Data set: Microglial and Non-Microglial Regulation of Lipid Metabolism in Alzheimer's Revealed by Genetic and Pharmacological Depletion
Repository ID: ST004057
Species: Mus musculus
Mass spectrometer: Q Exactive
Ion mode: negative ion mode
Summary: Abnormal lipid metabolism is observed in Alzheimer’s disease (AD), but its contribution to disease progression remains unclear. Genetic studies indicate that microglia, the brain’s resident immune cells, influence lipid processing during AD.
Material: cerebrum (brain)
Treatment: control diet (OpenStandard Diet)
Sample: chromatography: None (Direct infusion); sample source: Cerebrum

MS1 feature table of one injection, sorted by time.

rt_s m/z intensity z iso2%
126 893.932 3.3e4 - -
126 623.466 3.1e4 - -
126 890.929 2.3e4 - -
126 759.535 1.9e4 - -
126 956.921 1.9e4 - -
126 634.334 1.9e4 - -
126 942.420 1.7e4 - -
127 819.487 2.2e4 - -
128 941.802 3.0e4 - -
128 659.548 2.4e4 - -
128 983.810 3.3e4 - -
128 987.601 1.7e4 - -
129 658.431 1.8e4 - -
129 808.568 6.0e4 - -
129 905.619 5.8e4 - -
129 812.541 5.7e4 - -
129 808.664 5.6e4 1 -
129 794.567 5.6e4 - -
129 716.521 5.6e4 - -
129 553.279 5.5e4 - -
129 806.545 5.5e4 - -
129 913.528 5.5e4 - -
129 739.507 5.3e4 - -
129 747.478 5.3e4 2 -
129 860.589 4.8e4 - -
129 593.492 4.8e4 - -
129 650.401 4.7e4 - -
129 973.548 4.7e4 1 -
129 772.484 4.6e4 2 -
129 723.978 4.5e4 - -
129 891.920 4.4e4 - -
129 844.605 4.4e4 - -
129 733.413 4.4e4 - -
129 665.438 4.3e4 - -
129 941.918 4.3e4 - -
129 760.468 4.3e4 - -
129 776.506 4.2e4 - -
129 836.941 4.1e4 - -
129 642.494 4.1e4 - -
129 703.299 4.1e4 - -
129 798.535 4.1e4 - -
129 870.944 4.1e4 - -
129 730.545 4.0e4 - -
129 842.588 4.0e4 - -
129 856.568 4.0e4 - -
129 713.492 4.0e4 2 -
129 655.308 3.9e4 - -
129 821.514 3.7e4 - -
129 575.315 3.5e4 - -
129 723.514 3.3e4 - -
129 600.510 3.2e4 - -
129 887.608 3.1e4 - -
129 551.521 3.1e4 - -
129 993.925 3.1e4 - -
129 588.322 3.1e4 - -
129 927.934 3.0e4 - -
129 777.361 3.0e4 - -
129 795.547 3.0e4 - -
129 968.941 3.0e4 - -
129 976.421 2.9e4 - -
129 685.515 2.9e4 - -
129 721.499 2.9e4 - -
129 954.838 2.8e4 - -
129 564.341 2.7e4 - -
129 826.431 2.7e4 - -
129 596.469 2.7e4 - -
129 568.537 2.7e4 - -
129 712.483 2.5e4 - -
129 861.231 2.4e4 - -
129 745.556 2.4e4 - -
129 830.589 2.4e4 - -
129 846.525 2.3e4 - -
129 657.484 2.3e4 - -
129 790.479 2.3e4 - -
129 855.499 2.2e4 - -
129 721.479 2.1e4 - -
129 831.413 2.1e4 - -
129 981.841 2.1e4 - -
129 818.531 2.0e4 - -
129 877.624 1.9e4 - -
130 760.484 4.9e4 - -
130 909.927 3.4e4 - -
130 639.460 3.4e4 - -
130 974.916 2.7e4 - -
130 841.927 2.6e4 - -
130 944.820 2.5e4 - -
130 662.339 2.3e4 - -
130 740.008 2.2e4 - -
130 618.330 1.9e4 - -
131 796.541 1.3e4 - -
131 757.383 5.9e4 - -
131 566.521 1.8e4 - -
132 726.438 3.3e4 - -
132 564.278 2.5e4 - -
132 711.978 1.9e4 - -
132 767.935 1.6e4 - -
132 786.562 3.3e4 - -
132 587.502 2.5e4 - -
132 583.470 2.5e4 - -
132 678.462 2.4e4 - -
132 845.607 2.3e4 - -
132 575.465 1.9e4 - -
132 575.955 1.8e4 - -
132 785.488 1.7e4 - -
132 705.408 1.6e4 - -
132 804.574 1.3e4 - -
133 760.467 4.2e4 - -
133 763.423 1.5e4 - -
133 663.566 1.3e4 - -
136 840.562 5.2e4 - -
136 739.379 2.8e4 - -
136 559.471 2.7e4 - -
136 720.516 2.6e4 - -
136 626.444 1.7e4 - -
136 789.525 1.6e4 - -
136 717.525 1.6e4 - -
136 564.340 1.5e4 - -
136 675.398 1.2e4 - -
136 568.437 1.1e4 - -
136 741.940 2.3e4 - -
136 622.383 2.0e4 - -
137 830.589 1.6e4 - -
137 857.570 1.6e4 - -
137 817.932 1.3e4 - -
137 795.441 2.1e4 - -
137 588.322 1.5e4 - -
139 808.511 5.8e4 - -
139 808.928 5.7e4 - -
139 817.577 5.5e4 - -
139 835.584 5.4e4 - -
139 749.530 5.3e4 - -
139 726.499 5.0e4 - -
139 760.484 5.0e4 2 -
139 742.536 4.6e4 - -
139 776.506 4.6e4 - -
139 913.527 4.5e4 - -
139 776.557 4.1e4 - -
139 723.978 4.1e4 - -
139 910.550 4.0e4 - -
139 608.951 4.0e4 2 -
139 602.426 3.8e4 - -
139 593.492 3.8e4 - -
139 905.619 3.8e4 - -
139 798.535 3.7e4 - -
139 970.935 3.4e4 - -
139 665.438 3.4e4 - -
139 678.463 3.3e4 - -
139 794.567 3.3e4 - -
139 613.539 3.2e4 - -
139 826.431 3.1e4 - -
139 926.424 2.9e4 - -
139 722.467 2.8e4 2 -
139 834.485 2.6e4 - -
139 650.941 2.4e4 - -
139 758.495 2.2e4 - -
139 831.413 2.2e4 - -
139 717.938 2.1e4 - -
139 641.946 2.1e4 - -
139 800.930 2.1e4 - -
139 893.428 1.9e4 - -
139 570.339 1.9e4 - -
139 850.927 1.9e4 - -
139 909.927 1.8e4 - -
139 658.937 1.8e4 - -
139 728.557 5.8e4 - -
139 716.521 5.5e4 - -
139 660.386 5.4e4 - -
139 979.129 5.3e4 - -
139 725.488 5.1e4 - -
139 944.541 5.1e4 - -
139 655.309 4.6e4 - -
139 571.288 4.6e4 - -
139 734.970 4.5e4 - -
139 613.301 4.3e4 - -
139 550.518 4.2e4 - -
139 566.440 4.2e4 - -
139 584.415 4.1e4 - -
139 729.455 4.0e4 - -
139 821.514 4.0e4 - -
139 941.917 3.9e4 - -
139 713.491 3.9e4 - -
139 686.855 3.8e4 - -
139 700.498 3.8e4 - -
139 772.483 3.7e4 2 -
139 746.484 3.7e4 - -
139 711.474 3.6e4 1 -
139 777.561 3.6e4 - -
139 607.471 3.6e4 - -
139 584.949 3.5e4 - -
139 812.443 3.5e4 1 -
139 643.289 3.5e4 - -
139 562.518 3.4e4 - -
139 791.934 3.4e4 - -
139 733.483 3.4e4 - -
139 852.573 3.3e4 - -
139 647.463 3.3e4 - -
139 696.466 3.2e4 - -
139 623.466 3.2e4 - -
139 554.282 3.1e4 - -
139 678.402 3.1e4 - -
